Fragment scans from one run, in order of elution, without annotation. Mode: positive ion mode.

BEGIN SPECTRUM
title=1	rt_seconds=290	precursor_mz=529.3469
75.0791 -> 55
89.0619 -> 75
99.0784 -> 46
102.0638 -> 91
124.0812 -> 50
133.0871 -> 64
143.1046 -> 77
146.0950 -> 92
177.1117 -> 54
190.1274 -> 50
227.1249 -> 50
270.8376 -> 55
275.1667 -> 44
287.8301 -> 46
329.1614 -> 48
470.0791 -> 44
494.2955 -> 45
529.3464 -> 100
END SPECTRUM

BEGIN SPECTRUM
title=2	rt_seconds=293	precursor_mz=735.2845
89.0558 -> 51
177.1099 -> 88
178.1179 -> 58
199.1281 -> 55
203.0975 -> 51
212.1428 -> 57
258.7653 -> 51
329.8789 -> 59
334.8694 -> 53
353.2157 -> 100
357.2923 -> 55
359.2300 -> 53
422.0682 -> 58
427.2750 -> 62
441.2377 -> 54
495.9889 -> 61
608.2574 -> 59
699.3247 -> 53
END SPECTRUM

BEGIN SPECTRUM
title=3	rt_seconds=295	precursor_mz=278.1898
91.0528 -> 53
149.1307 -> 30
184.0684 -> 18
189.1328 -> 58
202.0760 -> 36
203.0777 -> 48
203.1201 -> 37
228.9166 -> 48
233.1407 -> 58
236.9136 -> 39
242.2862 -> 5
247.0186 -> 37
251.9861 -> 28
256.1243 -> 73
278.1930 -> 100
END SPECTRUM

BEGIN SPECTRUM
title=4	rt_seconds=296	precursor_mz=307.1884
99.0822 -> 66
115.0540 -> 59
133.0660 -> 51
137.0579 -> 47
149.0967 -> 50
161.0604 -> 58
162.0609 -> 91
167.0988 -> 60
175.0757 -> 52
179.0861 -> 53
188.0866 -> 50
189.0863 -> 91
221.0975 -> 81
229.0851 -> 60
235.0769 -> 100
249.1948 -> 54
255.1000 -> 51
261.1403 -> 60
END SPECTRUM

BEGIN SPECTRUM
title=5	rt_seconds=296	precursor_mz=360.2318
105.0321 -> 57
141.0877 -> 43
147.0743 -> 49
163.0754 -> 100
164.0840 -> 62
167.1039 -> 43
172.1030 -> 40
189.0781 -> 47
201.0910 -> 52
227.1215 -> 86
228.1323 -> 42
258.1069 -> 50
275.1563 -> 48
317.1965 -> 47
322.2439 -> 46
325.2025 -> 71
344.2358 -> 41
356.3947 -> 43
END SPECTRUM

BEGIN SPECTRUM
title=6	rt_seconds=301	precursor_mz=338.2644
126.1413 -> 70
135.1169 -> 87
147.0865 -> 55
207.1433 -> 52
221.0659 -> 52
221.1664 -> 90
227.8503 -> 67
257.1945 -> 81
259.1013 -> 54
264.0558 -> 96
275.1927 -> 100
283.1207 -> 94
303.2758 -> 78
305.0405 -> 62
319.1398 -> 67
321.1138 -> 57
329.4099 -> 91
336.2242 -> 61
END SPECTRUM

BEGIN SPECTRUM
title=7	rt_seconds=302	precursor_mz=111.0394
79.0154 -> 59
88.0215 -> 68
96.0097 -> 100
END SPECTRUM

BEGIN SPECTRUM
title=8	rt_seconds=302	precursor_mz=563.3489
89.0596 -> 43
109.0966 -> 40
128.0822 -> 43
132.0862 -> 45
133.0888 -> 47
177.0860 -> 36
191.1120 -> 38
191.1505 -> 57
193.1151 -> 37
271.1711 -> 36
287.2029 -> 38
294.2428 -> 38
296.9497 -> 47
361.2451 -> 40
431.2127 -> 49
561.3075 -> 44
561.3529 -> 90
563.3540 -> 100
END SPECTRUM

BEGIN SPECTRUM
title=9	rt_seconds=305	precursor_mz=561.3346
121.0626 -> 30
189.1132 -> 25
228.1713 -> 31
245.1382 -> 28
246.0791 -> 25
246.1384 -> 28
295.1913 -> 26
307.1828 -> 25
349.2628 -> 26
350.2033 -> 24
363.6670 -> 27
402.2457 -> 27
459.2669 -> 31
475.2299 -> 26
497.3091 -> 28
547.3063 -> 25
559.2956 -> 40
561.3381 -> 100
END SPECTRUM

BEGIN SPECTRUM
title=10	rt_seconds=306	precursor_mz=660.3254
87.0468 -> 53
89.0596 -> 52
146.0900 -> 64
155.0685 -> 100
175.0784 -> 48
227.0676 -> 55
241.1550 -> 51
261.1371 -> 51
269.0734 -> 57
287.2262 -> 50
337.1067 -> 50
345.1696 -> 59
389.1923 -> 50
427.2067 -> 57
433.2295 -> 77
627.0953 -> 50
643.3231 -> 49
660.3326 -> 66
END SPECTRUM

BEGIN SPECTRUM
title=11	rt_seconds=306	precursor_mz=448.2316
87.9337 -> 24
132.9282 -> 23
133.0656 -> 100
149.0942 -> 23
151.0718 -> 28
155.0758 -> 22
173.1294 -> 25
227.1259 -> 31
254.0635 -> 28
279.1240 -> 26
288.1601 -> 27
288.9232 -> 28
297.1286 -> 56
325.1945 -> 29
395.3381 -> 29
414.1983 -> 30
421.1128 -> 23
423.0405 -> 25
END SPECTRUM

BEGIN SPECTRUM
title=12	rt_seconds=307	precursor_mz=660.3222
95.0826 -> 32
120.0759 -> 33
149.0577 -> 100
149.0991 -> 36
171.1065 -> 31
174.0566 -> 35
210.1265 -> 36
219.1457 -> 32
245.1276 -> 35
253.1423 -> 30
281.2004 -> 33
351.2120 -> 33
366.1732 -> 33
454.1898 -> 35
477.2495 -> 34
485.7661 -> 36
525.3108 -> 33
534.7753 -> 32
END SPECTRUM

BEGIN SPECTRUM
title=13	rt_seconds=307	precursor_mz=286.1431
97.0604 -> 29
99.0763 -> 28
107.0835 -> 25
120.0869 -> 27
144.0667 -> 26
145.1018 -> 24
171.0433 -> 32
183.0988 -> 27
184.0739 -> 25
191.1037 -> 23
193.0460 -> 39
201.0524 -> 57
211.0960 -> 23
216.1077 -> 23
230.1938 -> 27
264.1236 -> 23
268.2003 -> 31
286.1462 -> 100
END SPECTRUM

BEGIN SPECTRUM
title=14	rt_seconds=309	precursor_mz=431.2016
97.1036 -> 43
114.0880 -> 43
114.9134 -> 40
133.0667 -> 67
135.0823 -> 47
160.0817 -> 47
164.1161 -> 52
177.1203 -> 42
213.0531 -> 43
227.1547 -> 39
279.1178 -> 39
280.2349 -> 38
285.2253 -> 43
298.0915 -> 48
393.2346 -> 39
395.2833 -> 38
397.2619 -> 52
429.2664 -> 100
END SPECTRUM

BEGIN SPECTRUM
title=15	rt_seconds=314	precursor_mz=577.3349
125.0941 -> 73
131.0851 -> 69
169.0809 -> 79
190.1321 -> 69
191.1174 -> 74
197.1862 -> 65
201.0883 -> 69
224.1327 -> 68
319.1924 -> 73
363.2033 -> 64
367.2433 -> 70
411.2022 -> 95
421.2153 -> 70
421.8112 -> 94
440.0627 -> 79
497.7705 -> 74
515.8816 -> 68
575.3250 -> 100
END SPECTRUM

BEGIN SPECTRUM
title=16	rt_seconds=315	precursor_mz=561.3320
93.0657 -> 80
203.1794 -> 89
217.1401 -> 66
219.2073 -> 69
221.1482 -> 68
224.1322 -> 64
233.1435 -> 68
243.1841 -> 67
246.1411 -> 73
289.2238 -> 71
311.2023 -> 86
317.1960 -> 71
324.1161 -> 64
327.1006 -> 81
389.2271 -> 71
402.2332 -> 69
519.4990 -> 100
554.5097 -> 73
END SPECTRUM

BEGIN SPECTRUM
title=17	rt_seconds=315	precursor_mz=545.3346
144.1094 -> 50
180.0688 -> 42
192.9131 -> 45
209.1534 -> 49
222.1367 -> 41
249.1474 -> 61
252.1626 -> 100
261.1753 -> 38
297.1649 -> 39
375.2169 -> 43
403.2425 -> 49
447.3058 -> 39
498.4838 -> 41
510.3823 -> 41
511.3258 -> 53
543.2703 -> 46
543.3357 -> 61
545.3380 -> 68
END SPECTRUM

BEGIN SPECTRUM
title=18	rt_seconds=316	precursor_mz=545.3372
125.0938 -> 61
140.1163 -> 65
165.1206 -> 72
249.1945 -> 67
258.2088 -> 69
291.9585 -> 62
294.2796 -> 59
323.2112 -> 74
352.2556 -> 70
363.2496 -> 59
389.2556 -> 64
430.2628 -> 100
445.2564 -> 60
473.3590 -> 64
506.2946 -> 71
525.3376 -> 84
543.2834 -> 82
543.3306 -> 67
END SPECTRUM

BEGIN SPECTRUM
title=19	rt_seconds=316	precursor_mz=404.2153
101.0588 -> 58
113.0539 -> 52
133.1046 -> 61
135.1213 -> 46
141.9957 -> 55
175.0137 -> 79
183.1308 -> 51
189.1052 -> 47
275.0622 -> 48
331.1335 -> 100
332.1411 -> 61
341.2469 -> 52
361.2708 -> 50
371.1807 -> 51
371.2496 -> 43
387.1871 -> 58
388.1966 -> 64
402.2872 -> 73
END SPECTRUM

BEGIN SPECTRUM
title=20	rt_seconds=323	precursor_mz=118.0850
78.6429 -> 8
118.0859 -> 100
END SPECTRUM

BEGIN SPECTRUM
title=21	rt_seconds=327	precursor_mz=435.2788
95.0828 -> 66
96.0623 -> 76
118.0804 -> 83
121.0671 -> 72
147.1107 -> 67
167.1119 -> 63
202.1018 -> 61
225.1101 -> 60
259.1623 -> 67
279.1630 -> 82
282.1451 -> 68
333.1514 -> 63
373.4525 -> 100
373.9828 -> 67
377.1920 -> 59
390.3270 -> 62
401.3019 -> 74
417.2795 -> 65
END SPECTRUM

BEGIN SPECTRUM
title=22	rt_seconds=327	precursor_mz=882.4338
155.0686 -> 54
173.0817 -> 78
217.1051 -> 100
218.1176 -> 29
221.0799 -> 25
261.1394 -> 24
302.1653 -> 24
309.1929 -> 24
389.1745 -> 50
390.1968 -> 26
433.2030 -> 36
470.3196 -> 25
478.2378 -> 30
692.8419 -> 39
865.3981 -> 95
866.3990 -> 58
867.4109 -> 38
882.4220 -> 92
END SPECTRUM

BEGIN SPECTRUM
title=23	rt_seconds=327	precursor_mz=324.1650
93.0678 -> 23
107.0431 -> 22
146.0724 -> 22
151.0786 -> 50
165.1183 -> 23
176.0814 -> 100
177.0927 -> 22
178.0925 -> 22
181.1992 -> 24
189.1656 -> 23
191.1026 -> 23
201.0853 -> 37
228.0692 -> 23
231.0842 -> 26
235.0752 -> 29
259.1674 -> 31
295.1844 -> 33
324.1602 -> 24
END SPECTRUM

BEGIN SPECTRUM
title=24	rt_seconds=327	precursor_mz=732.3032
115.0732 -> 42
141.0901 -> 36
177.0542 -> 100
178.0580 -> 38
287.1992 -> 40
318.2979 -> 37
353.2081 -> 36
386.2018 -> 39
407.3090 -> 36
413.0987 -> 42
433.2622 -> 58
437.1231 -> 40
452.1882 -> 53
461.9974 -> 39
513.2386 -> 48
574.7410 -> 40
615.1454 -> 37
659.4058 -> 39
END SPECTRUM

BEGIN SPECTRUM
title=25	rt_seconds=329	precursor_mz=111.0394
88.0214 -> 22
90.8924 -> 34
97.0261 -> 100
99.0070 -> 82
100.9490 -> 52
101.0269 -> 89
108.0442 -> 25
END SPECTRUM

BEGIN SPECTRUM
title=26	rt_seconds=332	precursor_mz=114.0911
96.0777 -> 16
114.0910 -> 100
END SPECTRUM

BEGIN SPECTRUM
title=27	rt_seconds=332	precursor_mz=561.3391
123.0457 -> 44
138.0673 -> 50
145.0944 -> 40
169.0703 -> 41
179.0726 -> 44
196.0987 -> 40
201.1331 -> 51
207.1030 -> 44
213.1659 -> 54
225.1125 -> 38
227.1273 -> 41
249.1539 -> 57
281.1836 -> 39
345.1995 -> 43
369.2722 -> 38
526.3545 -> 41
551.7842 -> 50
561.3375 -> 100
END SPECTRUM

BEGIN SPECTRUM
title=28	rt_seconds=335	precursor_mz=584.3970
97.0663 -> 18
125.0948 -> 22
145.0994 -> 18
149.0629 -> 21
181.1137 -> 17
227.1247 -> 19
227.1487 -> 20
233.1166 -> 17
239.1620 -> 18
268.1775 -> 18
280.0585 -> 20
281.1774 -> 16
284.1888 -> 100
285.1928 -> 23
306.1595 -> 17
323.1223 -> 18
498.3251 -> 17
564.9801 -> 19
END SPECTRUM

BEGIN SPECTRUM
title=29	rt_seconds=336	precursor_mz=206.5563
102.1249 -> 54
105.0330 -> 100
106.0339 -> 39
118.9741 -> 20
122.8606 -> 35
160.9893 -> 40
161.9963 -> 22
178.9956 -> 39
195.0476 -> 98
195.1397 -> 37
196.1240 -> 21
197.0178 -> 76
198.0496 -> 42
204.0560 -> 43
END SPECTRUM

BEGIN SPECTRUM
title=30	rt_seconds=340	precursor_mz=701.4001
89.0595 -> 13
90.0642 -> 14
163.0019 -> 23
177.1175 -> 16
183.1707 -> 14
199.0720 -> 14
243.1551 -> 13
257.2039 -> 13
336.9944 -> 17
340.2082 -> 19
341.2189 -> 20
345.1704 -> 100
346.1678 -> 17
347.1668 -> 18
379.1429 -> 27
501.1442 -> 27
671.2505 -> 18
683.3116 -> 15
END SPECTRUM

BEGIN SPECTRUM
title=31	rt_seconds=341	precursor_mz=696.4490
97.1172 -> 20
99.0407 -> 16
183.1738 -> 66
184.1756 -> 22
199.2123 -> 15
225.1486 -> 18
227.1246 -> 15
267.1594 -> 17
280.2746 -> 17
335.2588 -> 15
337.0995 -> 16
340.2138 -> 100
340.2585 -> 17
341.0015 -> 15
341.2195 -> 37
367.1541 -> 16
379.1390 -> 38
694.3761 -> 17
END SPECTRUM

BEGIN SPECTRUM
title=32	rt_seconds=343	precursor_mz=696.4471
111.0696 -> 25
125.0984 -> 24
134.0938 -> 29
136.0543 -> 18
158.0433 -> 17
161.1182 -> 17
163.0785 -> 22
181.1350 -> 17
181.1725 -> 20
205.1253 -> 16
207.1432 -> 18
340.2145 -> 100
341.2215 -> 31
365.2594 -> 21
379.1561 -> 22
384.2470 -> 16
535.7736 -> 17
665.3933 -> 29
END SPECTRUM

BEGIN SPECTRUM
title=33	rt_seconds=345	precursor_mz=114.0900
96.0770 -> 20
97.0643 -> 21
97.0819 -> 18
114.0910 -> 100
END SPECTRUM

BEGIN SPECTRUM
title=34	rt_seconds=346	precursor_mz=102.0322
79.0206 -> 100
88.0231 -> 78
97.0251 -> 76
100.0382 -> 26
END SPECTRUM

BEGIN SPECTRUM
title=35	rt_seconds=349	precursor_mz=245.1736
95.0807 -> 53
97.1034 -> 58
109.1193 -> 67
111.0779 -> 43
123.1118 -> 45
125.0926 -> 100
135.0821 -> 57
144.1024 -> 38
171.1133 -> 63
171.1367 -> 45
177.9730 -> 24
181.1215 -> 52
183.1712 -> 60
199.1280 -> 41
217.1438 -> 98
218.1462 -> 50
227.1603 -> 56
229.1752 -> 39
END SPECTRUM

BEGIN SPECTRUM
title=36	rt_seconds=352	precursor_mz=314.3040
95.0962 -> 45
109.0985 -> 50
113.0942 -> 44
125.1339 -> 52
132.9831 -> 36
139.0783 -> 52
149.0590 -> 35
217.1871 -> 49
239.8908 -> 37
266.2798 -> 37
276.2784 -> 36
278.2844 -> 41
279.2237 -> 35
286.0850 -> 47
294.2219 -> 48
296.2900 -> 100
296.9184 -> 36
297.3011 -> 54
END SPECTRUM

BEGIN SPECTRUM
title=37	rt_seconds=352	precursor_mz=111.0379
79.0170 -> 53
79.9831 -> 33
87.0041 -> 25
87.9001 -> 5
88.0207 -> 100
97.0274 -> 65
99.0118 -> 98
100.0342 -> 50
END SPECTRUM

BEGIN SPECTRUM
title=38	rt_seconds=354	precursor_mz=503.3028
107.0814 -> 63
125.0562 -> 66
169.1092 -> 80
189.1257 -> 74
193.1260 -> 62
228.1713 -> 83
271.1055 -> 70
329.1680 -> 63
343.2297 -> 71
379.3219 -> 61
385.3429 -> 70
429.2455 -> 63
443.2500 -> 82
447.2181 -> 100
469.2512 -> 66
501.2816 -> 82
501.3191 -> 79
501.3648 -> 66
END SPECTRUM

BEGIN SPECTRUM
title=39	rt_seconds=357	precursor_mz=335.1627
96.0856 -> 33
149.0555 -> 47
150.0645 -> 66
163.1040 -> 50
191.0954 -> 40
200.2463 -> 9
245.2224 -> 39
253.2094 -> 100
254.2228 -> 26
256.2294 -> 48
281.2307 -> 24
297.2648 -> 35
301.2436 -> 43
308.9136 -> 36
318.2065 -> 24
319.2321 -> 45
331.2091 -> 35
333.1765 -> 35
END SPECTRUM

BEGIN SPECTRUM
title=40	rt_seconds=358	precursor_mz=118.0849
79.8445 -> 7
99.9469 -> 10
118.0853 -> 100
END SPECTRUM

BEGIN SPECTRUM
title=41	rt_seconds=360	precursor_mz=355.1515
98.0618 -> 46
135.0753 -> 51
146.9659 -> 54
205.1168 -> 40
243.1782 -> 35
263.2390 -> 43
264.2399 -> 39
265.2458 -> 37
275.1926 -> 39
296.1895 -> 43
313.1767 -> 43
314.1837 -> 40
319.2214 -> 34
325.1840 -> 53
335.2213 -> 35
339.2454 -> 43
353.2721 -> 38
355.1560 -> 100
END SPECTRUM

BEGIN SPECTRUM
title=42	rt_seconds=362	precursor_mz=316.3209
106.0532 -> 43
119.0586 -> 52
123.1141 -> 57
135.1145 -> 54
149.0595 -> 100
217.1989 -> 43
224.1265 -> 69
237.2380 -> 46
243.1998 -> 44
254.2854 -> 53
256.2514 -> 52
260.1292 -> 71
268.2982 -> 87
297.3159 -> 42
298.3141 -> 82
299.3521 -> 56
300.3056 -> 47
316.3246 -> 87
END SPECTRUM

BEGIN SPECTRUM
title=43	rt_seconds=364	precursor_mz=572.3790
109.0633 -> 46
118.9546 -> 50
139.0690 -> 44
151.0767 -> 46
161.1322 -> 57
173.1243 -> 43
184.0792 -> 49
193.1067 -> 55
193.1564 -> 53
209.1443 -> 50
243.1596 -> 100
245.0667 -> 49
292.6829 -> 57
296.2203 -> 45
493.7159 -> 50
519.3594 -> 71
553.3596 -> 45
570.2891 -> 49
END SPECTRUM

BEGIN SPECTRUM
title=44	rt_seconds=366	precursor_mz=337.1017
84.0827 -> 79
124.9963 -> 79
138.0979 -> 85
151.0964 -> 95
189.1274 -> 79
197.0913 -> 75
203.1384 -> 60
229.2176 -> 67
285.2219 -> 73
291.1919 -> 100
300.2542 -> 81
301.0988 -> 72
320.1172 -> 76
321.2101 -> 69
321.2920 -> 76
327.1408 -> 49
335.1643 -> 70
335.2263 -> 87
END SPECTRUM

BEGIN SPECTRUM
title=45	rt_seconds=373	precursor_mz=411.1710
132.1022 -> 60
137.0580 -> 28
157.0054 -> 29
159.0772 -> 30
173.1557 -> 33
215.0453 -> 32
222.1312 -> 44
233.2289 -> 28
243.1600 -> 29
244.1713 -> 32
266.1792 -> 30
279.1999 -> 36
335.9873 -> 50
349.2358 -> 35
357.2624 -> 34
393.1591 -> 61
395.2792 -> 28
411.1707 -> 100
END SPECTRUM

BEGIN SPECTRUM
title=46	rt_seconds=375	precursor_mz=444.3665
121.1020 -> 33
133.0842 -> 26
137.1045 -> 31
149.1332 -> 34
153.0883 -> 22
175.1442 -> 22
222.9645 -> 22
227.1756 -> 23
228.1474 -> 23
247.0281 -> 28
249.1636 -> 34
263.1359 -> 23
296.2272 -> 23
329.7419 -> 22
387.1284 -> 27
427.1126 -> 31
442.3257 -> 23
444.3706 -> 100
END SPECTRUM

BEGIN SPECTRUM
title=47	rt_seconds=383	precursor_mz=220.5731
105.0322 -> 31
160.9860 -> 37
161.1071 -> 55
163.0710 -> 37
180.9934 -> 33
193.1234 -> 13
194.9871 -> 35
209.0648 -> 100
211.0008 -> 33
215.0133 -> 35
END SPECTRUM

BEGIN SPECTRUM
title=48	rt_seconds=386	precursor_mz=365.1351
83.0504 -> 7
138.0885 -> 8
161.1347 -> 6
163.1167 -> 7
197.1555 -> 4
217.1845 -> 5
219.1429 -> 5
225.1218 -> 6
285.2655 -> 8
309.2324 -> 5
327.2234 -> 4
332.2953 -> 6
338.4075 -> 6
345.1897 -> 8
348.2642 -> 7
363.2123 -> 4
363.2465 -> 5
365.1402 -> 100
END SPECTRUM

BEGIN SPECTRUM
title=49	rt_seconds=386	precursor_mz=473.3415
86.0279 -> 20
107.0876 -> 20
125.0562 -> 26
135.1192 -> 20
151.1134 -> 23
153.1288 -> 24
161.1297 -> 20
173.1295 -> 20
195.1453 -> 25
215.1765 -> 24
278.3079 -> 25
342.2030 -> 26
355.2437 -> 25
377.3191 -> 36
459.3821 -> 21
470.3802 -> 27
471.3206 -> 25
473.3428 -> 100
END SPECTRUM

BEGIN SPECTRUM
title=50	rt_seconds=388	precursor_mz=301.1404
96.0875 -> 18
109.0986 -> 13
123.1120 -> 11
125.1341 -> 17
137.0114 -> 14
155.1502 -> 12
217.1932 -> 12
223.0803 -> 18
229.0942 -> 8
267.0815 -> 14
267.2277 -> 13
279.2040 -> 14
282.3118 -> 5
283.1742 -> 8
285.2050 -> 9
301.1371 -> 100
END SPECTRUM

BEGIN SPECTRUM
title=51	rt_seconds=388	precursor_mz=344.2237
105.0327 -> 77
123.1192 -> 35
141.1255 -> 30
155.1180 -> 36
163.0731 -> 100
163.0989 -> 40
164.0727 -> 40
183.2037 -> 36
195.0453 -> 31
202.0111 -> 43
215.1881 -> 43
220.9388 -> 36
279.2339 -> 32
280.2547 -> 31
286.1256 -> 32
297.1620 -> 36
326.2711 -> 29
327.1941 -> 82
END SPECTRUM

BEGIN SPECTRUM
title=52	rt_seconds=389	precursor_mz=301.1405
137.1044 -> 14
178.1694 -> 26
183.1391 -> 35
184.0711 -> 33
211.1450 -> 42
219.2164 -> 19
221.2224 -> 24
222.9793 -> 21
229.1693 -> 25
241.2322 -> 21
245.0822 -> 20
257.1401 -> 17
265.0612 -> 24
265.2684 -> 35
267.1756 -> 33
275.1530 -> 21
299.2628 -> 21
301.1408 -> 100
END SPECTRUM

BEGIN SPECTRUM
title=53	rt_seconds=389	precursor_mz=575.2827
114.1028 -> 6
115.0540 -> 6
124.0733 -> 6
147.1178 -> 6
163.0836 -> 6
209.0703 -> 8
232.1311 -> 7
232.9010 -> 7
250.1057 -> 7
279.1521 -> 10
285.1345 -> 7
345.2730 -> 7
411.2463 -> 6
455.3316 -> 10
471.3229 -> 6
495.3178 -> 8
495.3902 -> 8
575.2822 -> 100
END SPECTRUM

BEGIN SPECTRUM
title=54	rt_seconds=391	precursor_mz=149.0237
112.8386 -> 34
116.9703 -> 18
122.0291 -> 27
130.9644 -> 13
149.0213 -> 100
END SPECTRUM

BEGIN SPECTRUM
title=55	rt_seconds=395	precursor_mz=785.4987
133.0856 -> 31
220.2033 -> 26
243.1779 -> 25
263.2000 -> 29
381.7607 -> 28
396.1921 -> 26
437.3139 -> 25
471.2552 -> 27
472.3131 -> 25
478.2374 -> 25
487.5244 -> 36
589.3247 -> 27
641.4531 -> 30
671.5178 -> 25
688.5240 -> 100
689.5145 -> 26
690.6715 -> 26
765.4303 -> 25
END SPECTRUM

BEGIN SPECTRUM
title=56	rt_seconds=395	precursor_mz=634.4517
89.0604 -> 35
109.1234 -> 36
133.0851 -> 55
140.0679 -> 36
165.0847 -> 37
219.1191 -> 36
236.1888 -> 33
247.2066 -> 88
281.2500 -> 35
291.2389 -> 53
320.2661 -> 49
321.2060 -> 36
343.1961 -> 39
354.2584 -> 38
556.4380 -> 69
617.4160 -> 38
631.4730 -> 37
634.4451 -> 100
END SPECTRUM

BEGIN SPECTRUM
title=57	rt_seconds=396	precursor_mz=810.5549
103.0721 -> 14
133.0840 -> 22
165.0933 -> 16
167.1038 -> 12
177.1184 -> 14
191.1501 -> 12
203.1313 -> 14
247.1996 -> 19
273.2165 -> 14
291.2303 -> 23
291.7277 -> 14
299.1696 -> 12
324.3131 -> 12
350.1137 -> 13
495.3112 -> 13
709.4962 -> 12
732.5521 -> 13
810.5505 -> 100
END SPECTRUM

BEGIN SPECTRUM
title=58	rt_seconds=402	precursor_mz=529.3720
89.0589 -> 100
102.0747 -> 42
136.0606 -> 39
165.0902 -> 56
189.1194 -> 32
213.1371 -> 38
239.1680 -> 34
257.2486 -> 32
276.1663 -> 37
301.2719 -> 28
335.2479 -> 28
370.1632 -> 29
439.2579 -> 33
473.3312 -> 30
497.3335 -> 31
521.3668 -> 31
527.3427 -> 59
529.3736 -> 38
END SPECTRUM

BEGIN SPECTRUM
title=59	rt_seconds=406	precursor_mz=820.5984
100.0244 -> 16
113.1323 -> 14
117.0898 -> 14
143.0734 -> 14
169.2014 -> 28
177.1128 -> 34
187.1015 -> 18
267.1919 -> 15
293.2068 -> 14
309.1790 -> 15
316.2519 -> 13
355.2264 -> 14
496.3342 -> 13
629.3823 -> 15
803.5451 -> 16
803.5635 -> 13
817.5183 -> 14
820.5973 -> 100
END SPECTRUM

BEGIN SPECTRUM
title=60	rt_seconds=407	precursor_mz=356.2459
97.0623 -> 24
111.0466 -> 36
111.0613 -> 33
127.1143 -> 25
127.1439 -> 38
131.0850 -> 26
133.1048 -> 29
141.1684 -> 36
156.1769 -> 27
158.9643 -> 34
197.2253 -> 26
200.1027 -> 32
259.2682 -> 36
260.2578 -> 26
276.2901 -> 100
277.2887 -> 32
321.3012 -> 33
338.3634 -> 31
END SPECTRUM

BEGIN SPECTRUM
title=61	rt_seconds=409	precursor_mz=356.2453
113.1273 -> 46
117.0671 -> 51
123.1185 -> 55
127.1454 -> 63
133.1299 -> 59
141.1727 -> 46
185.1623 -> 58
255.1801 -> 44
260.1517 -> 47
276.2985 -> 50
292.2034 -> 41
299.1939 -> 48
308.3268 -> 42
313.3349 -> 40
327.1512 -> 45
338.3303 -> 100
339.1573 -> 45
346.1858 -> 44
END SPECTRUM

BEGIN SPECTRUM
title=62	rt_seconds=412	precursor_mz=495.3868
85.1010 -> 57
89.0611 -> 53
117.0928 -> 40
133.0872 -> 100
139.1112 -> 35
158.1107 -> 33
177.1126 -> 33
188.1062 -> 37
221.1485 -> 37
257.2493 -> 57
265.1660 -> 48
301.2813 -> 40
327.2009 -> 62
328.2021 -> 37
340.2052 -> 45
451.9473 -> 42
484.8533 -> 35
493.3297 -> 33
END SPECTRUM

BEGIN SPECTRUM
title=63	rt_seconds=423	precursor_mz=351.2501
89.0614 -> 40
125.1006 -> 34
135.1237 -> 12
140.0670 -> 31
151.0963 -> 65
199.1589 -> 38
202.1353 -> 22
210.1034 -> 15
295.0818 -> 30
308.1939 -> 22
313.2926 -> 28
317.2990 -> 24
330.0845 -> 10
330.1351 -> 25
333.2947 -> 46
349.1882 -> 21
349.2657 -> 22
351.2454 -> 100
END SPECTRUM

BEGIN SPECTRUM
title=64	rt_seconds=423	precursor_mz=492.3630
80.9460 -> 35
89.0595 -> 40
111.1199 -> 39
113.1313 -> 37
133.0843 -> 47
144.0761 -> 42
177.1066 -> 37
191.1447 -> 72
233.0981 -> 42
276.1555 -> 44
287.1822 -> 38
288.2106 -> 37
313.2574 -> 38
345.7716 -> 50
364.2622 -> 37
459.2899 -> 42
483.8527 -> 100
484.3621 -> 46
END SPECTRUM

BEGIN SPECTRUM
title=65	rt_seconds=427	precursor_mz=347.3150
89.0589 -> 100
116.9447 -> 66
135.1147 -> 55
149.1309 -> 48
151.0989 -> 43
185.1166 -> 65
199.0106 -> 66
205.2024 -> 44
267.2312 -> 89
276.1930 -> 64
286.1763 -> 66
302.0157 -> 51
311.2604 -> 51
327.8892 -> 59
329.2715 -> 49
331.2599 -> 48
333.2856 -> 47
347.3199 -> 58
END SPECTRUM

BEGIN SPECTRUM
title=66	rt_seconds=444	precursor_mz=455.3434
80.0525 -> 45
82.9454 -> 43
97.0976 -> 41
127.0717 -> 46
155.1056 -> 43
161.1195 -> 41
177.1182 -> 75
251.9104 -> 41
340.2067 -> 100
340.7041 -> 47
341.2092 -> 47
348.7466 -> 41
350.2852 -> 49
421.2395 -> 41
446.8262 -> 49
447.8195 -> 47
448.3202 -> 47
449.3167 -> 45
END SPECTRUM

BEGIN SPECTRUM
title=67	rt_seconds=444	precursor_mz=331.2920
95.0885 -> 52
109.1027 -> 43
110.1122 -> 42
125.1340 -> 56
127.1524 -> 36
149.0546 -> 85
150.0620 -> 97
167.1322 -> 50
168.9748 -> 44
222.0630 -> 46
239.2337 -> 100
240.2359 -> 44
257.2390 -> 39
295.2630 -> 40
307.2142 -> 41
313.1802 -> 44
313.2711 -> 94
314.2682 -> 58
END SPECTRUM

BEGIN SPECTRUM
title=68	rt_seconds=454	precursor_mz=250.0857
105.0341 -> 27
139.0338 -> 23
176.0546 -> 33
177.0725 -> 23
178.0764 -> 20
191.1419 -> 27
203.0690 -> 27
204.0795 -> 24
222.0835 -> 25
232.0767 -> 100
233.0799 -> 27
250.0889 -> 59
END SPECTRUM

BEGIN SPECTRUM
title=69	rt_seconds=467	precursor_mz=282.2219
83.0921 -> 7
95.0847 -> 9
97.0663 -> 5
123.0767 -> 9
134.0975 -> 7
155.1007 -> 9
163.1446 -> 7
170.0957 -> 6
171.1031 -> 9
172.1683 -> 4
210.1325 -> 6
211.1370 -> 22
215.1386 -> 8
243.2559 -> 5
258.8838 -> 6
263.2360 -> 5
265.1423 -> 6
282.2203 -> 100
END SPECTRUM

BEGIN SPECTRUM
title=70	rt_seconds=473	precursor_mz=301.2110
95.0827 -> 19
97.0663 -> 17
109.0945 -> 19
133.0818 -> 13
169.1609 -> 20
173.1504 -> 16
174.8260 -> 12
183.1069 -> 14
193.1509 -> 13
212.7687 -> 15
227.1725 -> 14
237.1555 -> 14
238.1484 -> 16
240.2360 -> 16
258.2556 -> 18
276.1696 -> 12
276.2588 -> 19
301.2104 -> 100
END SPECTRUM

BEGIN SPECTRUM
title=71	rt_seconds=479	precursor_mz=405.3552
89.0596 -> 42
95.0459 -> 48
124.0844 -> 77
133.0870 -> 72
134.0952 -> 62
145.1113 -> 45
177.1229 -> 41
181.1244 -> 72
190.0033 -> 43
195.1296 -> 86
196.1240 -> 65
237.0606 -> 42
251.0404 -> 57
300.2921 -> 62
360.3161 -> 41
403.2791 -> 42
403.3311 -> 44
405.3525 -> 100
END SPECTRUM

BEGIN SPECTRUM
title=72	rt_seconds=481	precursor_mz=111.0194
95.0711 -> 41
99.0110 -> 52
106.0165 -> 46
109.0199 -> 100
111.0215 -> 41
END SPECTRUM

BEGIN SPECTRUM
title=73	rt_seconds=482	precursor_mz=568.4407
89.0558 -> 55
101.0550 -> 62
113.1345 -> 38
120.0717 -> 48
146.0924 -> 41
147.0792 -> 43
153.0969 -> 57
168.1103 -> 60
169.1119 -> 60
178.9558 -> 43
221.1351 -> 39
254.9994 -> 39
265.2513 -> 100
283.2687 -> 72
284.3228 -> 43
449.2849 -> 43
514.4241 -> 42
568.4389 -> 59
END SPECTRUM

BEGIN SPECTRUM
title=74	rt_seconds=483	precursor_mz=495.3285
97.0663 -> 11
126.1033 -> 12
149.1308 -> 12
153.1279 -> 13
189.1220 -> 12
210.1267 -> 13
239.1312 -> 11
301.2057 -> 11
321.2065 -> 12
363.2352 -> 13
381.3419 -> 12
397.3337 -> 20
459.2672 -> 12
459.3268 -> 11
466.8473 -> 12
493.2657 -> 11
493.3498 -> 14
495.3289 -> 100
END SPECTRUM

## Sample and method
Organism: Homo sapiens
Acquired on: maXis
Study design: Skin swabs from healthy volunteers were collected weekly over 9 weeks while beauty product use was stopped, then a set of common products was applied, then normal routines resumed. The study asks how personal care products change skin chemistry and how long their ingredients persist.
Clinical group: healthy
Treatment: personal products resumed
Time: week 9
Method: C18 positive ESI, maXis Q-TOF
Material: skin swab, Face
Project: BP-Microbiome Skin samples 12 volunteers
